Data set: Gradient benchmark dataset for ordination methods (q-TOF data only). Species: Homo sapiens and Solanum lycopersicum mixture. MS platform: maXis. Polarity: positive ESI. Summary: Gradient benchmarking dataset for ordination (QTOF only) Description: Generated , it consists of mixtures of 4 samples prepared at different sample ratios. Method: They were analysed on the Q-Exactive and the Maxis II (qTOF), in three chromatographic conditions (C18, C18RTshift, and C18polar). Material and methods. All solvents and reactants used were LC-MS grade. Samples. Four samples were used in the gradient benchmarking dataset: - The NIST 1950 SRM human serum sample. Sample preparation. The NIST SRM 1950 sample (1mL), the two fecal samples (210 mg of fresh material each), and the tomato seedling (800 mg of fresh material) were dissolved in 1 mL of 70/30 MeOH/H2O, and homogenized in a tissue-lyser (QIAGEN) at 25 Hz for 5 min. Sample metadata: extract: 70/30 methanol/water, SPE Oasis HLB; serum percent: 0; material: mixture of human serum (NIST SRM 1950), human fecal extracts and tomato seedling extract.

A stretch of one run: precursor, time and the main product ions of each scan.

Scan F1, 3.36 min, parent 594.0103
89.0595:26 133.0860:100 144.0769:44 166.0904:31 174.0722:11 177.1125:76 188.1028:36 210.1162:13 221.1387:32 283.1752:12 287.1452:8 309.1896:9 331.1749:10 375.1990:9 393.2110:8 437.2336:9 525.2877:10 569.3134:12

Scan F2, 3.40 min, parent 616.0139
89.0606:4 133.0855:12 144.0775:10 166.0902:7 175.0945:2 177.1109:11 188.1037:7 210.1156:5 221.1376:4 232.1286:2 283.1720:2 525.2867:2 613.3397:2 614.0065:17 614.3392:17 616.0083:100

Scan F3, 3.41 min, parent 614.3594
89.0599:14 133.0857:100 144.0772:40 166.0907:39 174.0727:9 175.0960:9 177.1111:73 188.1019:41 210.1161:17 221.1384:19 232.1297:13 283.1772:9 375.2007:10 569.3156:10

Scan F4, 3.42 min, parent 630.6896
89.0594:4 133.0859:14 144.0776:9 166.0890:8 177.1119:11 188.1034:8 210.1178:4 221.1360:4 232.1295:3 254.1404:2 507.2723:2 628.6815:14 629.0151:17 630.6838:100

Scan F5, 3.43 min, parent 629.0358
89.0613:24 133.0856:98 144.0773:57 166.0909:61 177.1122:100 182.0592:13 188.1036:47 210.1167:38 221.1369:36 232.1303:19 613.3392:18 614.3336:14

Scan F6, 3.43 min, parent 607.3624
80.0557:4 87.0452:6 89.0602:24 102.0681:11 113.0595:4 117.0932:8 124.0792:6 131.0703:11 133.0858:100 134.0894:7 146.0946:4 177.1109:58 178.1154:4 180.1038:10 221.1393:8 239.1509:6 283.1795:5 303.1744:5

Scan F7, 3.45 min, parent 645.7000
89.0601:7 133.0861:27 144.0769:16 166.0907:14 177.1121:23 188.1046:12 210.1149:5 221.1361:10 232.1348:5 254.1414:5 283.1768:4 287.1479:4 569.3090:4 613.3400:4 643.3564:14 643.6860:19 644.0141:11 645.6949:100

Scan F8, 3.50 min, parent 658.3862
89.0606:35 133.0861:100 144.0775:33 166.0893:21 177.1098:78 178.1165:11 182.0591:17 188.1033:18 195.1218:11 210.1147:12 221.1353:25 232.1263:16 305.1569:9 309.1778:13 393.2041:11 437.2320:10 481.2756:14 602.0290:12

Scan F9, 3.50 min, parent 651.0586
89.0608:31 102.0704:7 133.0604:6 133.0857:100 134.0879:6 144.0750:6 159.1056:8 177.1114:57 221.1418:20 239.1478:10 265.1684:6 283.1744:10 351.2176:8 394.2027:6 415.2492:7 419.2111:7 435.2156:5 613.3356:8

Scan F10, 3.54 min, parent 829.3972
146.0610:9 250.1545:100 251.1586:19 282.1132:4 293.1276:7 309.1243:3 310.1912:8 312.2021:6 338.1878:13 339.1898:4 356.1970:14 474.2000:5 829.3896:21

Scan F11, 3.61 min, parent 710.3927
133.0856:20 217.0821:8 221.1364:7 269.1861:8 293.1296:12 369.1660:9 400.2024:8 459.2260:15 460.2227:18 461.2186:8 511.2601:8 524.2722:11 585.3054:72 586.3062:34 622.0311:8 677.0929:9 708.3689:33 710.3928:100

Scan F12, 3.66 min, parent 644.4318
110.0755:8 126.1013:6 156.0775:23 166.1356:7 245.1753:7 254.1503:22 319.2494:6 448.3359:6 488.1693:6 492.3284:10 510.3443:11 528.3228:8 602.0298:17 608.4083:8 626.4261:31 627.4119:23 642.2746:8 644.4264:100

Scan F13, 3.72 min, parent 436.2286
127.1300:4 130.0664:11 144.0444:100 145.0439:10 145.1043:4 166.0844:6 213.0538:4 259.2089:4 267.0628:7 281.1333:6 284.0728:4 311.1382:5 312.1422:5 327.0891:4 356.2014:4 411.2115:5 415.3403:9 433.3556:7

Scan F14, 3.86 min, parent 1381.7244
155.0744:6 173.0828:6 187.1473:3 191.1576:3 217.1584:3 247.1666:4 419.2904:4 439.3190:6 453.2768:4 455.3094:4 465.2973:4 466.3090:3 471.3177:5 519.3209:3 701.3318:5 703.3672:6 1219.6816:4 1381.7252:100

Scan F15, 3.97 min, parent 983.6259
187.1475:47 189.1632:30 191.1812:19 201.1658:32 203.1415:23 203.1778:48 235.1326:23 247.1699:27 391.2957:31 393.3129:21 409.3097:26 419.2897:32 420.3002:15 437.3007:100 438.3056:27 439.3198:29 455.3150:47 465.2933:18

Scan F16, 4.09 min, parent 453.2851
110.1072:2 145.1030:5 161.1331:2 185.1322:2 193.0804:2 198.1108:3 213.1401:3 237.0632:2 252.1821:2 325.1556:2 325.2573:3 329.1862:2 351.2534:14 360.2489:3 375.2524:6 393.2552:8 434.1523:3 453.2826:100

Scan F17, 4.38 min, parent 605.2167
126.0916:5 313.0692:3 315.0455:11 330.0945:3 347.1440:3 406.0954:8 479.1233:5 480.1279:100 481.1314:28 482.1303:3 603.1979:3 605.2198:6

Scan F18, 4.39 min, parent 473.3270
131.0851:6 139.0655:4 161.1357:9 171.1216:5 177.1628:8 187.1532:4 189.1693:5 195.1156:5 203.1732:5 207.0537:4 213.1645:4 255.2057:4 273.2212:13 307.1210:6 385.3086:9 415.3418:5 471.3246:7 473.3247:100

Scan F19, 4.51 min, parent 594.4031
84.0812:21 93.0676:10 95.0869:9 107.0866:22 109.1025:7 121.1023:10 135.1190:7 144.1013:32 145.1040:8 149.1308:6 159.1165:4 163.1511:5 288.1465:7 304.1391:54 305.1400:8 306.1540:100 307.1616:8 594.3986:53

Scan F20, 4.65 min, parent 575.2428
110.0736:3 126.0959:5 166.0809:5 180.0998:5 192.1034:6 304.1283:6 312.0876:10 330.0968:92 331.0994:18 337.2028:6 426.9694:5 429.2113:5 448.1595:4 450.0887:4 450.1565:100 451.1621:25 452.1610:11 572.0434:4

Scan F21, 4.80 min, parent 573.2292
168.1118:7 178.8940:6 202.0842:7 207.0270:6 255.2043:7 264.1642:6 283.0553:13 301.0474:7 338.0025:7 344.1325:6 377.1119:6 388.1284:7 427.9989:6 447.1185:7 448.1348:100 449.1409:25 450.1418:7 451.1595:8

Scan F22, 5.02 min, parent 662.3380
121.0648:62 122.0653:8 126.0906:3 135.0818:7 137.0573:4 203.1168:23 204.0899:3 215.1150:3 219.1191:5 220.1190:7 323.1753:4 324.1761:8 325.1913:3 339.1930:3 341.1825:100 342.1859:12 602.0174:4 659.9638:4

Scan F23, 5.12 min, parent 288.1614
94.0637:4 103.0443:4 110.0768:4 121.1016:4 123.0825:5 131.0456:8 135.0430:100 136.0467:22 138.0910:44 139.1011:7 140.1009:4 142.0813:4 173.1371:4 188.0255:5 191.1100:6 199.1454:5 263.9052:5 288.1606:32

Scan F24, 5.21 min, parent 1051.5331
97.0270:11 115.0382:20 127.0381:10 133.0488:9 145.0482:35 163.0614:48 223.0544:9 259.0782:12 271.2050:26 289.2144:44 295.1015:34 325.1091:29 415.3201:94 416.3214:23 417.3276:8 433.3276:100 434.3311:27 595.3790:13

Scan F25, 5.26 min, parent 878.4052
161.0650:5 168.0626:5 173.0783:5 270.0482:5 281.1993:6 308.1267:100 309.1260:25 311.0950:5 326.1311:6 346.1402:6 367.1740:5 373.1595:7 379.2184:6 398.2340:15 400.2216:6 427.2775:8 437.1898:6 795.4619:5

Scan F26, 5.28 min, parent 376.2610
125.0697:3 126.0532:2 208.1434:6 209.1282:25 210.1302:4 218.1269:11 219.1133:4 274.1913:2 275.1747:14 276.1760:3 292.2001:34 293.1865:20 294.1871:3 302.1852:39 303.1878:6 343.2238:2 358.2476:3 376.2569:100

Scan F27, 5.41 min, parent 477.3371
95.0628:5 117.0712:4 121.1015:6 141.0648:100 142.0664:7 151.0773:8 417.3092:24 475.2274:4 475.3008:16

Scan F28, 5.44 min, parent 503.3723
84.0832:6 109.0282:5 109.0966:7 133.0993:6 151.0373:6 162.0771:5 187.1432:5 195.1329:5 199.1396:6 215.1782:7 295.0464:5 402.1621:6 420.1596:6 429.2307:8 447.2408:9 465.2504:21 485.3773:8 503.3700:100

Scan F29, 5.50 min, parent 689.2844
135.0447:3 332.1324:3 377.2659:4 512.2107:3 556.1807:4 557.1891:4 629.2188:5 630.2379:5 643.2419:3 657.2495:12 658.2562:26 659.2617:15 660.2664:7 671.2700:16 672.2861:5 673.2675:4 674.2722:3 689.2808:100

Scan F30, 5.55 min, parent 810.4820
178.0876:7 189.1633:7 196.0981:37 201.1655:6 203.1754:9 205.1899:7 247.1664:10 261.1846:13 316.2864:6 354.0547:8 354.1182:100 355.1192:18 372.1258:30 373.1371:10 375.2497:7 379.2837:5 439.3646:10 810.4777:55

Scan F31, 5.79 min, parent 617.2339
182.9955:10 201.0055:9 264.9709:18 282.9768:23 283.9796:6 284.9763:5 300.9892:32 317.1783:26 335.1897:16 375.0298:4 391.2141:11 393.9711:4 475.9998:5 477.9858:7 540.0078:14 558.0219:5 558.2176:4 617.2273:100

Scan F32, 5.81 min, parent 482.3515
147.1201:4 149.0959:21 165.0899:15 175.1088:8 184.0695:22 189.1267:28 190.1277:5 195.0020:17 205.1566:5 207.1070:6 219.1439:5 219.2134:9 269.0977:5 285.2430:6 322.2737:100 323.2793:16 324.2735:5 480.2417:5

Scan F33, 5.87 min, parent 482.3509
84.0532:5 98.0589:10 122.0585:8 149.0957:14 150.0673:5 150.1012:5 163.1476:6 165.0898:26 166.0927:7 169.0954:8 175.1101:5 189.1290:12 236.2384:7 299.2535:9 322.2739:100 323.2774:31 324.2783:5 464.2829:7

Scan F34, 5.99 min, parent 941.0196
129.1017:15 136.0772:6 143.1196:5 181.0964:7 187.1071:100 188.1118:13 209.0920:10 210.1048:4 242.1865:5 259.1511:4 371.1931:4 375.1734:5 382.2739:4 463.2177:4 476.2169:4 487.3524:5 499.2811:7 646.3483:4

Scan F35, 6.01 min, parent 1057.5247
155.0432:7 155.0718:8 180.1044:7 187.1082:11 213.1106:6 239.0628:6 275.0408:7 311.2477:7 343.1682:6 379.0907:7 435.1682:6 450.1432:6 502.1744:6 559.2207:6 581.3158:6 653.2326:6 1055.4791:6 1057.5114:100

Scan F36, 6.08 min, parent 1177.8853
339.2685:7 357.2792:100 358.2823:26 359.2856:3 375.2896:16 376.2935:4 785.5910:9 786.5942:4

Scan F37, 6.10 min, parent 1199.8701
413.2671:10 414.2727:3 415.2820:100 416.2862:25 417.2882:3 433.2916:7 807.5756:8

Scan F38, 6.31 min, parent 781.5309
215.1069:4 243.1377:7 267.1752:16 268.1784:4 275.1287:5 285.1863:96 286.1901:22 287.1938:5 289.1432:5 303.1969:15 313.1728:3 331.1913:100 332.1935:21 397.3105:5 449.2459:4 449.2935:5 451.1770:4 453.2917:3

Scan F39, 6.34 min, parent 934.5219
143.1161:17 171.1123:26 187.1094:100 188.1138:15 203.1382:25 209.0954:19 242.1852:14 260.1621:17 274.0857:19 298.1432:20 371.1375:67 456.2276:30 484.2218:74 485.2254:24 499.3005:14 597.3143:53 598.3184:18 599.3116:12

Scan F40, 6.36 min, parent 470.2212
135.0436:8 161.0574:7 163.0402:22 175.0758:20 178.0489:15 187.0737:11 189.0917:11 196.0598:19 201.0555:12 201.0916:11 205.0502:8 215.1076:7 229.1230:13 229.1585:8 235.0963:8 247.0997:11 257.1544:100 258.1542:12

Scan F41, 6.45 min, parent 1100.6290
155.0136:10 313.2729:100 314.2794:27 335.0701:6 339.2728:13 393.2416:8 492.3101:100 493.3142:30 494.3190:5 510.3234:13 511.3265:6 528.3330:11 537.2894:8 555.2969:12 556.2957:6 570.2795:6 572.3010:24 573.3005:8

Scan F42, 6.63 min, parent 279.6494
86.0969:4 104.1074:31 112.9923:18 118.9207:8 124.9988:23 131.0022:8 136.9307:19 149.0099:13 154.9435:11 162.9459:18 172.9512:19 180.9583:19 184.0729:100 190.9629:25 192.9609:9 198.9690:24 216.9794:37 228.9783:10

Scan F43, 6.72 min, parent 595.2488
182.9939:9 201.0063:13 240.9681:6 264.9701:30 282.9797:46 295.1955:9 300.9911:56 313.2072:17 331.2145:20 332.2168:5 339.2894:24 357.0126:6 369.2298:11 375.0320:11 387.2407:9 535.2253:7 577.2379:5 595.2460:100

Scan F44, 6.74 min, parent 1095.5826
191.0006:7 209.0117:4 239.2363:32 240.2406:4 257.2497:4 313.2739:15 537.3057:23 538.3040:9 539.2876:100 540.2906:23 541.2900:7

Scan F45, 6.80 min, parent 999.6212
173.1337:20 187.1484:41 189.1633:19 191.1437:20 191.1784:27 201.1644:42 203.1808:20 235.1335:56 391.3005:40 409.3126:21 419.2957:21 435.2888:23 437.3058:100 438.3040:25 439.3176:17 453.2998:32 455.3153:35 481.2942:35

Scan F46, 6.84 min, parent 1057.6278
84.0455:3 129.1000:3 155.0692:4 184.0744:6 185.0874:4 199.0963:3 313.2593:3 391.2988:3 409.3056:3 423.1672:4 434.2686:3 485.2056:3 540.3018:3 541.3083:6 548.2512:3 595.2421:3 601.2672:3 1057.6213:100

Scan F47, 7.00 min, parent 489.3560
98.9764:8 178.0520:5 196.0622:10 307.1543:5 325.1719:3 347.1897:4 365.2017:4 472.3122:6 487.3770:100

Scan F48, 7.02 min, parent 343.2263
98.9754:6 131.0827:5 133.1029:4 135.1151:4 154.0459:4 162.1265:4 167.0849:4 178.0779:4 195.0807:11 196.0864:7 197.1298:5 205.0753:6 215.0093:4 223.0739:18 240.2396:7 251.0689:14 284.2973:30 343.2278:100

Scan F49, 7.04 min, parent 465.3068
109.1030:13 119.0866:9 133.1033:14 135.1156:11 147.1171:21 149.0939:63 150.1004:9 159.1198:12 161.1342:22 174.1052:9 175.1170:9 184.0713:9 189.1288:100 190.1317:14 196.0604:8 203.1436:19 367.3349:8 465.3077:12

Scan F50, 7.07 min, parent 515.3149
86.0937:4 104.1071:52 144.0805:3 146.9815:21 184.0749:7 198.9649:5 216.9789:8 228.9812:3 240.1056:3 313.2751:32 334.9613:5 415.2221:4 449.2007:4 459.2473:100 460.2508:6 478.3289:12 479.3307:4 515.3137:3

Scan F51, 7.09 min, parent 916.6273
104.1075:21 146.9821:5 184.0713:6 459.2481:49 460.2471:12 496.3387:9 517.3517:4 518.3214:100 519.3252:26 520.3184:5

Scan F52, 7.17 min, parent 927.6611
317.1798:14 318.1845:4 335.1906:100 336.1926:18 353.2007:66 354.2058:13 371.2115:12 595.4050:24 596.4064:10 613.4134:9 614.4175:4 631.4283:7 632.4301:4

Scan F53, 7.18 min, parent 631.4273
317.1788:22 335.1893:100 336.1934:22 353.2000:43 354.2050:11

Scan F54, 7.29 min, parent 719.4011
93.0678:2 95.0875:2 129.0999:2 162.0524:2 254.1496:2 285.0928:2 309.2364:2 347.2571:2 380.2207:2 393.2599:9 394.2614:4 397.2895:2 415.2482:2 469.2046:11 470.2085:4 491.2625:23 492.2675:7 719.3951:100

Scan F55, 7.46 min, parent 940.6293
104.1073:22 184.0736:5 485.2638:59 486.2678:15 522.3560:16 523.3558:4 544.3369:100 545.3404:29 546.3444:6

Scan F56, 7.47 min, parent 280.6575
104.1072:55 112.9917:16 125.0003:25 131.0014:13 136.9323:19 149.0129:8 154.9404:19 162.9465:22 163.0169:11 172.9529:25 180.9568:13 184.0740:100 185.0759:11 190.9628:31 198.9678:29 210.9665:11 216.9804:40 228.9774:19

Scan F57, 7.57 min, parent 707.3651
155.0078:2 161.0064:2 233.1100:2 358.1213:2 374.1761:2 377.2563:3 415.2451:7 415.3056:2 416.3082:3 522.3856:2 549.2635:2 587.4154:2 659.4174:2 678.1939:2 704.3587:2 705.3896:3 705.4357:3 707.3607:100

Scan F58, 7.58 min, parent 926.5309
143.1183:20 171.1144:28 203.1394:21 274.0856:18 343.1443:23 371.1405:85 372.1383:16 456.2266:28 457.2344:15 483.2903:14 484.2238:100 485.2293:32 486.2246:15 597.3104:59 598.3112:17 668.3478:42 669.3429:11 739.3829:22

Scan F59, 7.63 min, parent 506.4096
104.1086:70 105.1074:5 111.1149:2 112.0755:2 130.0524:3 132.1011:17 133.0997:2 148.0432:3 154.0865:2 175.1514:2 184.0764:6 189.1629:3 231.1300:3 321.2558:2 357.2511:2 370.1941:2 503.3533:2 506.4035:100

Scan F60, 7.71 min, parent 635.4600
133.0973:6 187.0781:6 243.0906:5 261.1031:19 317.2066:21 319.1958:8 337.2054:66 338.1751:5 338.2103:20 339.1897:23 344.2563:7 351.1676:8 352.1873:5 355.2160:100 356.2155:18 369.1909:6 370.1953:6 409.1869:5
